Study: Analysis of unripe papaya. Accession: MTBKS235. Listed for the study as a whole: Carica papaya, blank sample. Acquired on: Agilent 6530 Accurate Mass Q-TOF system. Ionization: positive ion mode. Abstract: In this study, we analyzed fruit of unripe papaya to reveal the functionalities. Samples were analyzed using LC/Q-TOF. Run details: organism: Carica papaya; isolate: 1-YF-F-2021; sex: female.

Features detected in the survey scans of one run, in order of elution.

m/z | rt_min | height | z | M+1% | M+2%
629.139 | 37.74 | 2.0e3 | - | - | -
626.489 | 37.74 | 1.9e3 | - | - | -
712.591 | 37.74 | 1.7e3 | - | - | -
656.508 | 37.75 | 3.2e3 | - | - | -
171.147 | 37.75 | 2.9e3 | - | - | -
244.189 | 37.75 | 2.3e3 | - | - | -
566.088 | 37.75 | 2.2e3 | - | - | -
707.509 | 37.75 | 1.9e3 | - | - | -
340.369 | 37.75 | 3.8e3 | - | - | -
698.579 | 37.75 | 2.9e3 | 1 | 51 | -
228.193 | 37.76 | 4.4e3 | 1 | 21 | -
614.457 | 37.77 | 3.3e3 | 3 | 87 | -
736.529 | 37.78 | 1.6e3 | 3 | 76 | -
130.050 | 37.81 | 1.6e3 | - | - | -
420.315 | 37.82 | 4.7e3 | - | - | -
634.462 | 37.82 | 1.7e3 | 3 | 91 | -
286.295 | 37.83 | 1.8e3 | - | - | -
629.461 | 37.83 | 2.4e3 | - | - | -
629.374 | 37.84 | 1.6e3 | - | - | -
447.343 | 37.84 | 1.6e3 | - | - | -
244.188 | 37.85 | 2.4e3 | - | - | -
684.196 | 37.85 | 2.0e3 | - | - | -
226.177 | 37.85 | 2.4e3 | - | - | -
149.022 | 37.86 | 4.1e3 | - | - | -
392.286 | 37.86 | 2.3e3 | - | - | -
115.085 | 37.89 | 2.4e3 | - | - | -
760.215 | 37.89 | 4.6e3 | - | - | -
279.157 | 37.89 | 2.7e3 | - | - | -
163.130 | 37.90 | 2.8e3 | - | - | -
340.377 | 37.90 | 2.4e3 | - | - | -
172.097 | 37.90 | 2.0e3 | - | - | -
615.116 | 37.90 | 1.8e3 | - | - | -
572.426 | 37.90 | 1.7e3 | - | - | -
692.498 | 37.91 | 1.7e3 | - | - | -
759.217 | 37.92 | 5.1e3 | - | - | -
398.229 | 37.92 | 3.5e3 | - | - | -
761.213 | 37.92 | 2.3e3 | - | - | -
692.835 | 37.93 | 1.6e3 | 3 | 70 | -
239.127 | 37.94 | 4.5e3 | - | - | -
684.547 | 37.94 | 3.3e3 | - | - | -
629.373 | 37.94 | 1.9e3 | - | - | -
712.581 | 37.94 | 1.6e3 | 1 | 63 | -
566.087 | 37.95 | 1.8e3 | - | - | -
712.591 | 37.95 | 2.0e3 | - | - | -
369.424 | 37.96 | 3.1e3 | - | - | -
226.176 | 37.96 | 2.7e3 | 1 | 22 | -
615.121 | 37.98 | 1.8e3 | - | - | -
340.386 | 37.98 | 2.9e3 | - | - | -
226.179 | 37.99 | 2.6e3 | - | - | -
516.419 | 37.99 | 1.6e3 | - | - | -
366.371 | 37.99 | 1.8e3 | - | - | -
433.327 | 38.00 | 2.1e3 | - | - | -
366.367 | 38.00 | 2.0e3 | - | - | -
112.086 | 38.02 | 1.7e3 | - | - | -
284.301 | 38.03 | 1.8e3 | - | - | -
565.760 | 38.03 | 1.7e3 | 3 | 95 | -
614.465 | 38.04 | 2.8e3 | - | - | -
392.292 | 38.04 | 2.0e3 | - | - | -
620.126 | 38.05 | 1.6e3 | - | - | -
488.396 | 38.05 | 3.6e3 | 1 | 30 | -
761.225 | 38.05 | 2.3e3 | - | - | -
684.203 | 38.05 | 1.8e3 | - | - | -
130.161 | 38.05 | 1.8e3 | - | - | -
626.500 | 38.05 | 4.2e3 | 1 | 48 | -
398.234 | 38.05 | 2.8e3 | - | - | -
369.429 | 38.05 | 2.6e3 | 1 | 20 | -
172.101 | 38.05 | 2.4e3 | - | - | -
614.794 | 38.06 | 2.9e3 | - | - | -
149.024 | 38.06 | 2.7e3 | - | - | -
226.182 | 38.06 | 2.5e3 | - | - | -
340.394 | 38.06 | 2.4e3 | - | - | -
627.495 | 38.07 | 1.9e3 | - | - | -
572.432 | 38.07 | 1.6e3 | - | - | -
163.134 | 38.09 | 2.3e3 | - | - | -
634.475 | 38.09 | 1.6e3 | - | - | -
712.603 | 38.09 | 1.8e3 | - | - | -
707.859 | 38.09 | 1.7e3 | - | - | -
759.227 | 38.10 | 5.0e3 | - | - | -
420.320 | 38.10 | 4.1e3 | - | - | -
628.385 | 38.10 | 3.1e3 | - | - | -
692.510 | 38.10 | 1.8e3 | 3 | 97 | -
392.287 | 38.10 | 2.0e3 | - | - | -
130.157 | 38.11 | 1.8e3 | - | - | -
707.519 | 38.12 | 1.9e3 | 3 | 69 | -
626.495 | 38.13 | 3.9e3 | - | - | -
366.370 | 38.13 | 3.3e3 | - | - | -
163.129 | 38.15 | 2.1e3 | - | - | -
239.127 | 38.16 | 4.2e3 | - | - | -
488.391 | 38.17 | 4.0e3 | - | - | -
226.179 | 38.17 | 2.8e3 | - | - | -
444.389 | 38.17 | 1.9e3 | 1 | 36 | -
427.372 | 38.17 | 3.3e3 | 1 | 37 | -
228.194 | 38.17 | 3.8e3 | 1 | 18 | -
311.310 | 38.17 | 2.7e3 | - | - | -
433.329 | 38.17 | 2.5e3 | - | - | -
392.286 | 38.17 | 2.4e3 | 1 | 29 | -
572.426 | 38.17 | 2.0e3 | 1 | 41 | -
627.497 | 38.17 | 1.8e3 | - | - | -
707.179 | 38.17 | 1.6e3 | - | - | -
698.582 | 38.18 | 3.7e3 | 1 | 49 | -
427.372 | 38.18 | 3.2e3 | 1 | 39 | -
684.556 | 38.18 | 2.9e3 | 1 | 50 | -
712.593 | 38.18 | 2.3e3 | - | - | -
279.158 | 38.19 | 2.2e3 | - | - | -
244.189 | 38.19 | 1.8e3 | - | - | -
516.419 | 38.19 | 1.7e3 | - | - | -
742.607 | 38.19 | 1.8e3 | - | - | -
360.315 | 38.19 | 1.7e3 | - | - | -
692.502 | 38.19 | 1.7e3 | 1 | 51 | -
783.656 | 38.22 | 2.8e3 | 1 | 50 | -
742.620 | 38.22 | 2.4e3 | - | - | -
663.453 | 38.23 | 1.6e3 | - | - | -
359.312 | 38.24 | 5.4e3 | - | - | -
341.302 | 38.24 | 2.0e3 | 1 | 32 | -
707.513 | 38.24 | 1.8e3 | - | - | -
340.390 | 38.26 | 2.5e3 | - | - | -
489.393 | 38.26 | 1.7e3 | - | - | -
130.159 | 38.27 | 1.6e3 | - | - | -
444.392 | 38.27 | 2.1e3 | - | - | -
614.788 | 38.32 | 2.8e3 | - | - | -
779.225 | 38.34 | 2.9e3 | - | - | -
707.512 | 38.34 | 2.3e3 | - | - | -
778.224 | 38.36 | 5.8e3 | - | - | -
780.224 | 38.37 | 1.7e3 | - | - | -
130.049 | 38.37 | 1.6e3 | - | - | -
614.461 | 38.39 | 2.9e3 | - | - | -
513.384 | 38.39 | 2.0e3 | 2 | 42 | -
620.121 | 38.39 | 1.6e3 | - | - | -
163.131 | 38.39 | 2.7e3 | - | - | -
674.480 | 38.39 | 1.6e3 | - | - | -
615.122 | 38.40 | 1.8e3 | - | - | -
59.059 | 38.42 | 1.9e3 | - | - | -
244.189 | 38.42 | 1.8e3 | - | - | -
605.433 | 38.43 | 1.8e3 | - | - | -
369.425 | 38.45 | 3.0e3 | - | - | -
172.098 | 38.46 | 1.7e3 | - | - | -
629.375 | 38.48 | 2.0e3 | - | - | -
371.099 | 38.49 | 1.9e3 | - | - | -
491.372 | 38.49 | 1.8e3 | 2 | 50 | -
761.215 | 38.49 | 2.5e3 | - | - | -
628.374 | 38.50 | 4.3e3 | - | - | -
428.378 | 38.50 | 1.6e3 | - | - | -
781.580 | 38.51 | 1.7e3 | 1 | 42 | -
760.215 | 38.51 | 4.2e3 | - | - | -
447.344 | 38.51 | 2.3e3 | - | - | -
130.050 | 38.52 | 2.0e3 | - | - | -
684.564 | 38.57 | 1.8e3 | - | - | -
364.255 | 38.57 | 1.6e3 | - | - | -
781.578 | 38.57 | 1.6e3 | - | - | -
239.127 | 38.58 | 4.4e3 | - | - | -
244.192 | 38.58 | 2.2e3 | - | - | -
433.333 | 38.58 | 1.7e3 | 1 | 45 | -
707.515 | 38.58 | 1.7e3 | - | - | -
363.251 | 38.59 | 5.4e3 | - | - | -
685.199 | 38.59 | 1.6e3 | - | - | -
600.114 | 38.59 | 1.6e3 | - | - | -
172.100 | 38.59 | 1.7e3 | - | - | -
228.199 | 38.61 | 3.1e3 | - | - | -
698.591 | 38.61 | 2.5e3 | 1 | 65 | -
163.134 | 38.61 | 2.3e3 | - | - | -
171.150 | 38.61 | 1.9e3 | - | - | -
398.231 | 38.61 | 2.7e3 | - | - | -
684.203 | 38.63 | 2.0e3 | - | - | -
427.378 | 38.63 | 3.0e3 | 1 | 38 | -
614.797 | 38.63 | 1.7e3 | - | - | -
343.285 | 38.63 | 4.8e3 | - | - | -
692.845 | 38.63 | 2.1e3 | - | - | -
427.373 | 38.65 | 3.6e3 | - | - | -
759.217 | 38.66 | 5.4e3 | - | - | -
712.596 | 38.66 | 2.2e3 | 1 | 46 | -
433.329 | 38.66 | 1.8e3 | - | - | -
489.394 | 38.66 | 1.7e3 | - | - | -
279.158 | 38.66 | 2.1e3 | - | - | -
600.455 | 38.66 | 1.8e3 | - | - | -
692.836 | 38.66 | 2.0e3 | - | - | -
605.440 | 38.66 | 1.8e3 | - | - | -
363.251 | 38.67 | 3.4e3 | - | - | -
629.379 | 38.68 | 1.7e3 | - | - | -
130.050 | 38.68 | 1.6e3 | - | - | -
336.322 | 38.70 | 3.0e3 | - | - | -
614.787 | 38.70 | 1.6e3 | - | - | -
239.127 | 38.71 | 4.0e3 | - | - | -
614.464 | 38.71 | 1.7e3 | - | - | -
163.130 | 38.73 | 2.8e3 | - | - | -
761.216 | 38.74 | 2.7e3 | 1 | 56 | -
340.390 | 38.74 | 2.6e3 | - | - | -
663.462 | 38.74 | 2.0e3 | - | - | -
605.437 | 38.74 | 1.7e3 | - | - | -
698.583 | 38.74 | 2.8e3 | - | - | -
171.147 | 38.74 | 2.5e3 | - | - | -
692.505 | 38.74 | 2.1e3 | - | - | -
629.383 | 38.74 | 1.8e3 | - | - | -
684.561 | 38.76 | 1.6e3 | - | - | -
427.371 | 38.76 | 3.6e3 | 1 | 33 | -
605.443 | 38.76 | 1.9e3 | - | - | -
629.389 | 38.80 | 1.8e3 | - | - | -
172.096 | 38.83 | 2.0e3 | - | - | -
427.375 | 38.84 | 3.4e3 | - | - | -
712.589 | 38.84 | 1.7e3 | - | - | -
572.423 | 38.85 | 1.8e3 | - | - | -
